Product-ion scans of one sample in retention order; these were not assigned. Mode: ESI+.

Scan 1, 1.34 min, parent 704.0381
681.831 67
655.765 58
645.009 110
644.076 50
644.008 999
603.037 70
574.685 62
570.784 62
523.299 46
482.153 67
457.804 48
419.193 65
417.511 60
386.438 48
352.940 50
321.173 89
239.163 70
211.966 86

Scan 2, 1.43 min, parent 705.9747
685.055 54
669.114 54
663.410 76
646.036 73
645.042 140
645.009 111
644.938 86
644.014 999
622.681 57
622.035 54
572.879 89
517.988 101
491.882 67
452.963 60
449.153 89
416.799 82
378.859 57
232.924 54

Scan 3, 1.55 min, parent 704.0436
663.828 78
647.015 55
645.021 153
644.015 999
626.661 117
623.920 120
611.809 72
564.656 62
549.845 81
544.676 59
467.145 68
407.181 55
373.802 75
329.950 59

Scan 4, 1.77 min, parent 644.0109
644.008 999
641.000 54
622.032 46
603.408 54
602.047 46
596.779 50
583.791 48
555.966 43
536.878 56
535.913 72
512.971 37
510.891 110
507.508 54
458.294 52
404.905 43
307.003 41
295.087 70
216.929 45

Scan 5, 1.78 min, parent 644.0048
644.010 999
641.021 54
603.218 63
602.027 113
563.663 60
555.130 66
512.167 81
472.982 137
464.806 66
444.860 98
443.356 63
402.852 66
385.033 66
331.954 54
329.069 51
261.908 101
250.973 66
144.991 57

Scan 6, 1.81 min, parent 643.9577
641.511 999
601.236 480
536.748 423
519.973 500
486.044 403
473.767 615
428.901 327
400.023 557
348.964 653
310.812 423
218.960 653
83.023 653

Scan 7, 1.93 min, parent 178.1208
178.122 999
167.022 54
162.972 65
156.990 65
149.011 58
131.000 142
130.981 60
119.050 129

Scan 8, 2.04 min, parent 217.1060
217.103 999
201.056 91
199.095 104
177.939 66
174.953 101
151.937 88
149.009 79
129.065 85
103.940 72

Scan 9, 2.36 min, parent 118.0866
118.085 999
117.069 223
116.930 48

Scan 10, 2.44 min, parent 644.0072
644.015 999
602.024 78
545.816 63
541.989 87
540.280 60
537.065 78
536.420 147
516.777 57
512.132 60
395.006 105
358.925 90
312.165 120
305.953 69
295.013 72
284.803 87
272.914 72
270.849 66
170.063 87

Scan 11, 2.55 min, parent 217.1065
211.036 345
199.010 345
194.948 362
194.046 603
176.940 569
171.931 310
147.986 999
134.930 276
127.118 862

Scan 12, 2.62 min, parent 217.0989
211.012 441
200.993 999
199.182 372
197.905 836
169.075 836
150.898 557
96.006 534
85.964 441

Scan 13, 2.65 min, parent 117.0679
115.050 749
75.210 999

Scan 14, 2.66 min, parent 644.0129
644.010 999
641.012 67
622.033 71
621.919 98
618.971 67
616.657 101
575.743 81
563.921 71
561.653 81
519.186 95
478.126 84
418.790 81
361.180 115
328.102 64
312.989 145
300.912 74
251.118 88
239.839 74

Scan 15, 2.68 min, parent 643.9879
641.502 856
602.028 913
595.458 657
521.944 799
520.965 828
495.031 942
492.865 913
482.734 685
479.870 685
458.958 628
447.009 628
417.166 913
384.925 885
315.091 856
304.922 999
274.977 628
268.019 628
229.919 714

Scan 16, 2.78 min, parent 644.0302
641.513 674
641.030 749
640.933 649
622.035 574
610.912 599
594.955 799
577.980 624
564.755 999
540.002 574
474.376 999
473.035 749
455.133 624
447.799 549
415.065 699
387.892 624
378.750 549
346.754 599
246.952 699

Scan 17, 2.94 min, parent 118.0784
116.004 538
115.054 999
106.990 292
104.943 246
95.026 507

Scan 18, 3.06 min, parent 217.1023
217.106 999
211.987 47
199.091 86
189.089 56
188.971 47
184.019 95
181.039 86
176.108 47
174.994 65
134.963 62
131.086 86
120.033 116
116.991 116
99.005 86

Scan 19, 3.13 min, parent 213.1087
213.110 999
195.112 62
194.088 65
189.092 53
170.128 81
143.996 193
131.932 118
125.983 81
123.082 78
121.100 62
101.003 84
84.963 106
83.084 84

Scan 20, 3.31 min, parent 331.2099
331.209 999
329.192 133
284.977 22
282.980 20
266.919 21
259.117 22
255.144 29
252.975 19
242.990 24
237.074 22
229.019 25
200.101 20
178.987 23
158.926 21
139.102 23
129.070 18
123.112 21
82.933 21

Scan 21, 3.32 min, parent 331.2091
331.208 999
329.196 191
329.145 23
311.160 20
309.058 29
304.976 25
302.915 17
279.085 43
266.056 32
249.053 25
221.230 31
208.947 28
178.888 22
173.100 23
151.094 20
149.057 20
133.083 18
105.067 20

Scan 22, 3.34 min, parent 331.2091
331.208 999
329.196 320
312.382 55
308.906 38
294.013 29
291.228 25
289.043 41
275.972 63
274.095 46
244.921 31
232.935 49
219.209 51
214.885 64
197.116 38
195.014 49
149.128 46
130.888 32

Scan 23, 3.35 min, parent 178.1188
178.122 999
175.075 61
150.007 58
148.107 76
136.927 50
121.028 119
119.086 117
119.046 140
118.917 64
101.951 137
91.050 76

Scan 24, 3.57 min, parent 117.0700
117.068 999
115.057 641
94.941 507
91.055 343
76.925 283

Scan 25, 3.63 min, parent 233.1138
233.114 999
228.958 81
225.048 75
220.099 104
197.113 86
172.948 69
166.946 60
129.069 54
117.069 98

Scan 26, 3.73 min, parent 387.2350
385.154 705
384.810 646
375.661 823
349.052 470
338.990 999
322.301 705
317.965 558
315.881 646
251.842 588
232.022 705
224.060 940
214.911 588
203.007 646
114.963 881

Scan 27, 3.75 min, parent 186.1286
186.131 160
181.949 150
164.114 267
163.940 117
163.115 999
161.968 81
156.999 114
145.104 185
144.990 166
128.091 78
127.093 215
118.947 94
117.953 104
115.049 94
109.054 140
104.065 72
79.025 130
75.028 146

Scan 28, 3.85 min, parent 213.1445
213.144 999
210.128 49
195.124 192
188.964 84
188.913 71
169.108 71
166.983 80
153.124 133
149.976 96
143.989 56
134.966 118
133.086 99
82.979 71

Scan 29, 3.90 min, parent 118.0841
118.084 999
115.054 33
78.926 60

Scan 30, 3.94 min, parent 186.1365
181.131 152
170.082 86
163.113 999
145.956 64
145.926 83
145.103 158
118.942 91
117.076 77
116.994 97
103.048 77
99.057 77
98.984 69
75.026 94

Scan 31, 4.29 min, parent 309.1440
309.145 999
307.179 128
287.032 217
285.023 89
278.130 95
262.992 102
256.977 164
249.032 108
210.141 99
204.022 99
195.118 108
195.012 95
187.144 95
185.023 95
176.878 95
175.134 131
158.884 128
103.041 82

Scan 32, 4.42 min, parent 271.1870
271.189 999
266.056 51
249.937 95
247.005 51
209.008 76
192.884 87
169.068 68

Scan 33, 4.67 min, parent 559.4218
559.424 516
557.247 467
543.404 338
541.395 967
485.960 500
454.700 403
439.037 435
332.949 338
321.209 338
275.026 467
255.125 354
233.178 709
231.126 500
214.904 467
175.131 999
133.966 516
117.088 870
114.918 354

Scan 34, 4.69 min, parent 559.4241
559.421 323
557.022 151
542.393 468
541.393 780
519.451 140
447.847 166
335.019 135
293.182 146
280.939 166
233.172 484
229.083 161
180.016 177
175.132 510
156.980 229
117.089 999
100.086 172
99.079 130
83.086 130

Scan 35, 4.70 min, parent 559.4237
542.395 650
541.395 824
519.522 217
442.212 175
425.322 175
393.300 175
367.268 259
326.093 181
256.133 163
233.176 753
233.119 157
197.135 181
176.123 211
175.139 259
175.124 355
168.980 157
127.077 150
117.091 999

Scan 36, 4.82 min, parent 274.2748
274.276 999
256.261 43
255.143 73
249.094 120
230.250 65
227.087 60
203.088 40
192.918 68
135.044 63
134.990 80
88.080 95
83.019 43

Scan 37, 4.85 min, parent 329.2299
329.229 999
327.184 64
327.073 59
323.217 81
318.748 87
308.181 50
306.971 92
306.069 131
268.928 67
260.883 95
226.010 64
143.976 84
136.928 64
130.085 112
125.076 92
115.005 70
104.980 67
93.069 64

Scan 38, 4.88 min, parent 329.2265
329.230 999
327.148 93
326.372 102
312.910 96
311.224 83
305.044 83
290.103 90
289.119 102
260.945 96
254.001 115
209.068 80
209.009 109
174.992 83
167.948 106
158.926 83
141.959 83
100.986 80
98.982 256

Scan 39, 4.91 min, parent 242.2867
242.284 999
235.996 75
85.100 108
79.019 93

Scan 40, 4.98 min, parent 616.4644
600.424 414
540.007 840
477.992 500
455.989 648
351.959 574
331.955 478
330.947 489
329.953 425
290.941 510
287.943 669
285.955 478
266.932 414
247.929 999
245.937 744
229.926 510
225.934 468
175.133 765
117.094 553

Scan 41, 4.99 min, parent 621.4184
621.418 999
558.024 156
540.006 539
477.987 140
475.996 117
455.985 97
413.978 124
393.970 144
351.957 107
331.952 154
311.950 130
289.942 185
269.936 138
247.931 94
246.923 110
245.936 197
227.927 169
212.913 92

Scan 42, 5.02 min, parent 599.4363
597.851 261
589.306 83
549.287 99
541.270 105
541.133 89
513.018 83
473.674 89
354.163 115
322.133 99
257.115 105
233.173 191
184.171 127
176.137 105
175.133 410
117.089 999
115.071 150
99.081 102
86.097 124

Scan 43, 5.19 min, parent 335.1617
335.159 999
317.215 71
313.210 64
311.188 60
311.112 71
295.156 55
292.000 64
279.219 55
256.071 108
248.066 57
244.973 106
241.167 69
238.137 69
217.093 57
201.002 97
184.887 69
177.955 66
90.090 62

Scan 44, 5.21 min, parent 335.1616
335.163 999
333.161 57
333.114 83
303.135 96
294.903 104
293.248 57
280.946 65
277.051 75
270.926 70
246.104 57
245.094 72
244.175 60
243.114 57
233.110 60
228.202 72
225.184 72
164.923 54
89.061 70

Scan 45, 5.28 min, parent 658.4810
593.035 90
558.902 80
558.020 103
497.102 83
378.960 90
342.157 93
233.174 393
204.902 87
189.121 93
175.132 233
175.101 97
159.064 123
157.118 236
136.918 80
136.062 80
117.089 999
99.078 97
75.043 93

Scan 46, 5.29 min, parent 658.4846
638.120 69
559.067 77
551.953 67
523.360 64
416.186 80
373.238 67
356.206 72
313.201 64
309.237 85
291.218 261
246.893 72
234.180 64
233.173 405
175.131 570
160.999 67
118.091 75
117.090 999
99.078 69

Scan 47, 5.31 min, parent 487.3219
487.326 999
453.026 48
430.010 62
426.142 73
424.169 65
419.172 118
409.077 79
387.113 76
372.170 98
346.975 95
339.210 73
326.208 73
298.195 98
267.933 65
219.177 53
154.975 81
90.091 65

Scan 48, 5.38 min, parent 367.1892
367.188 999
365.234 155
349.125 103
309.106 79
301.057 96
293.042 65
288.180 96
229.099 103
222.147 89
193.851 76
157.095 110
152.941 76
117.069 82

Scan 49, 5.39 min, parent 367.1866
367.188 999
365.250 52
365.172 123
328.982 97
324.326 68
324.010 55
320.187 94
317.371 88
306.197 62
302.926 65
295.029 68
290.010 120
276.232 58
256.909 107
243.086 81
174.156 104
121.102 62
90.975 91

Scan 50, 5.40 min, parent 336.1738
319.004 390
318.284 999
280.233 536
254.885 487
229.102 755
159.053 609
136.008 536
118.998 634
84.960 877

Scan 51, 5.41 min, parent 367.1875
367.188 999
365.176 59
360.244 43
359.255 96
354.697 155
334.022 69
332.295 43
326.850 59
322.154 53
311.220 51
309.126 51
308.937 69
308.058 120
297.185 128
286.923 45
245.100 83
154.999 85

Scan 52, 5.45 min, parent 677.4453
677.439 999
674.711 108
652.120 94
622.033 87
501.062 87
478.717 101
405.249 94
352.958 111
348.909 73
344.856 73
340.898 94
337.263 76
335.176 128
319.033 73
292.012 73
263.052 104
227.927 69
115.076 125

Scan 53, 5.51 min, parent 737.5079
737.507 999
735.526 68
735.032 54
733.532 57
717.028 49
714.532 106
710.924 84
691.098 60
678.438 71
643.163 90
641.146 54
631.843 81
629.034 84
548.016 125
538.328 87
473.145 79
393.177 54
139.113 79

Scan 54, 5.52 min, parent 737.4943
737.503 999
735.560 42
671.034 59
660.916 61
564.157 44
538.032 38
529.996 38
447.023 38
431.998 57
402.834 46
290.113 57
242.946 40
222.937 67
202.129 55
198.990 38
190.923 44
178.918 57
117.083 74

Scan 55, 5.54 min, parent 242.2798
242.283 999
223.021 55
199.932 89
184.208 48
181.032 55
155.979 41
128.924 55
99.083 62

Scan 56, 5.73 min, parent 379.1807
377.252 500
366.901 474
355.373 999
340.147 874
339.222 575
313.938 724
272.879 575
261.146 700
239.148 700
179.082 800
165.089 424
80.946 625

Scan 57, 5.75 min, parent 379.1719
377.237 701
377.098 807
343.141 637
335.995 637
319.135 467
310.183 340
284.210 701
263.875 489
256.231 425
241.139 999
239.150 574
207.097 637
196.900 446
177.107 404
133.968 467
84.041 489

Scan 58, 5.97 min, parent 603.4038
603.413 999
601.442 76
601.327 73
562.509 162
515.447 73
483.777 83
427.667 62
419.211 69
354.237 93
342.314 93
289.126 66
287.039 86
262.964 162
247.167 86
235.096 66
214.124 80
175.136 114
115.054 76

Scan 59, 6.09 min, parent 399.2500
399.247 999
397.294 65
397.200 82
379.314 127
377.003 117
312.726 90
300.159 189
299.158 690
298.240 67
275.196 75
253.124 62
243.111 95
199.074 239
169.029 72
156.148 80
133.968 62
125.021 55
101.100 172

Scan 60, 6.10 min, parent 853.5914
853.592 999
851.497 52
851.459 67
849.612 124
835.930 52
818.014 55
805.954 83
793.332 55
791.030 79
744.051 86
588.529 72
453.232 50
412.195 55
347.046 55
312.737 57
312.019 69
167.092 60
117.088 60

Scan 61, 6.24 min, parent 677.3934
631.402 999
616.004 540
585.393 409
551.919 475
535.017 458
488.916 409
447.196 426
397.217 393
396.280 393
381.230 638
363.961 409
360.256 655
333.312 377
332.853 491
173.122 393
140.066 426
138.055 491
80.052 606

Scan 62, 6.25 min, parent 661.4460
661.449 999
658.453 134
656.747 134
550.937 90
478.993 90
463.251 76
350.268 90
319.214 83
316.022 76
315.192 76
261.122 83
231.798 141
228.204 96
227.181 155
196.008 93
140.069 86
132.004 93
86.096 100

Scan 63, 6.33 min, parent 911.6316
911.636 999
908.692 153
896.961 74
876.938 86
861.954 80
843.367 70
786.883 70
770.485 80
755.904 64
614.732 89
612.860 74
603.402 58
599.706 107
535.314 83
525.306 67
388.319 80
229.159 64
140.064 98

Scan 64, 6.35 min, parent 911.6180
907.647 930
805.081 792
587.551 861
562.239 792
535.672 861
535.069 999
500.972 655
487.280 758
411.708 965
406.787 792
367.079 827
367.027 861
362.058 827
326.905 827
296.360 689
233.174 792
175.037 792
84.079 930

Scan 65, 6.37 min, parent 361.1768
361.175 999
359.248 31
345.234 46
319.203 53
315.816 53
281.226 44
217.095 46
194.095 29

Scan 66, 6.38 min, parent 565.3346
565.328 999
563.359 141
562.377 72
507.341 55
479.224 81
464.059 92
445.955 55
354.056 69
300.032 78
284.846 58
272.079 69
271.140 66
268.998 98
260.153 55
237.021 61
227.200 75
181.081 75
169.046 75

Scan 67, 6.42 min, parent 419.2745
419.279 999
386.062 139
383.241 58
357.245 74
352.867 145
236.076 68
196.950 52
165.014 81
147.007 100

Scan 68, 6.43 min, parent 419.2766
419.273 999
385.140 64
341.235 51
339.381 81
333.154 48
306.973 37
293.139 79
283.165 70
235.131 53
172.009 59
129.954 55
90.976 64

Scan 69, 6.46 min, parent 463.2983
463.301 999
461.270 82
460.214 53
456.378 64
455.305 70
421.211 67
414.865 79
392.209 73
360.367 64
280.097 91
277.118 79
273.237 53
251.794 88
230.901 85
197.132 62
164.915 82
109.096 64
99.079 62

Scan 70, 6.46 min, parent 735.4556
735.453 999
731.507 99
690.452 110
689.447 122
649.869 52
637.119 46
631.399 70
526.888 78
271.150 70
223.026 58
164.924 55

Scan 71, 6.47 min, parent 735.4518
735.447 999
732.552 65
716.922 58
695.323 60
643.424 88
540.117 55
511.305 60
477.880 60
447.007 65
444.175 68
366.128 63
339.006 60
305.031 123
181.951 73
166.922 53
152.127 131
142.931 53
123.039 68

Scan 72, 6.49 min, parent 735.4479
735.454 999
732.499 120
717.906 88
715.510 54
696.956 80
691.468 80
689.456 54
647.361 54
530.301 54
521.273 111
508.057 57
480.011 71
408.137 77
391.223 65
357.188 140
336.993 57
323.163 51
232.896 54

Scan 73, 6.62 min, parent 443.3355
443.337 999
441.220 142
425.240 53
399.228 73
337.243 76
218.925 112
204.812 86
151.109 69
149.134 99
122.066 105

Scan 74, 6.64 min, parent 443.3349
443.333 999
428.172 105
423.306 72
420.389 75
399.251 50
324.221 52
266.033 45
239.145 67
233.181 55
203.184 70
175.105 52
155.104 62
115.961 65
110.102 110
108.086 65
80.946 72

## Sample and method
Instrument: maXis
Study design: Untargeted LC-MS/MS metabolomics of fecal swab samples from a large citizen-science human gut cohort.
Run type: blank
Study: AmericanGut3K dataset
Repository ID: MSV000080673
